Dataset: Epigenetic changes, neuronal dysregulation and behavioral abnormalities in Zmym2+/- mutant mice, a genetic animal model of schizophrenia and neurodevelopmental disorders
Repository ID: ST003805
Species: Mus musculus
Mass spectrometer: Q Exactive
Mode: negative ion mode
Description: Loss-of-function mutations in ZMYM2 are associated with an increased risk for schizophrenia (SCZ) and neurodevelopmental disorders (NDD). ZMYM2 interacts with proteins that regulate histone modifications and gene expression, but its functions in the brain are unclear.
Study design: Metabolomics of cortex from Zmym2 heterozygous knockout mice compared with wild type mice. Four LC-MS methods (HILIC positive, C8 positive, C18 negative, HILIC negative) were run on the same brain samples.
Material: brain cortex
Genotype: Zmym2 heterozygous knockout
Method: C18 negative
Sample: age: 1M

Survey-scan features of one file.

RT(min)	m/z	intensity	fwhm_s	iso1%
6.60	140.986	6.6e5	18	-
6.62	117.929	5.9e5	1	-
6.63	117.929	6.2e5	1	-
6.64	146.962	3.1e5	2	-
6.64	109.004	7.9e5	1	-
6.66	122.976	8.7e5	4	-
6.66	109.004	8.0e5	2	-
6.66	117.929	6.2e5	1	-
6.66	103.920	4.5e5	3	-
6.66	146.962	3.2e5	3	-
6.67	112.986	1.2e6	8	-
6.67	140.986	6.6e5	2	-
6.68	88.988	8.6e5	2	-
6.69	117.929	6.4e5	7	-
6.69	122.976	9.3e5	2	-
6.69	109.004	8.9e5	1	5
6.69	231.894	7.2e5	581	-
6.69	188.986	6.6e5	591	-
6.69	87.925	5.6e5	1	-
6.72	98.956	7.3e5	2	-
6.72	88.988	7.9e5	2	-
6.73	109.004	8.4e5	2	-
6.74	146.962	3.3e5	3	-
6.75	88.988	8.6e5	6	-
6.76	122.976	8.3e5	3	-
6.76	140.986	6.5e5	5	-
6.78	122.976	8.4e5	3	-
6.78	109.004	8.3e5	2	-
6.81	140.986	6.6e5	4	-
6.82	87.925	5.0e5	8	-
6.84	88.988	8.4e5	3	-
6.86	122.976	8.6e5	3	-
6.86	87.925	5.6e5	7	-
6.86	88.988	8.7e5	2	-
6.88	109.004	8.8e5	3	-
6.88	146.962	3.5e5	8	-
6.90	88.988	9.0e5	2	-
6.90	174.956	2.1e6	143	-
6.90	89.024	1.9e6	241	-
6.90	112.986	1.3e6	15	-
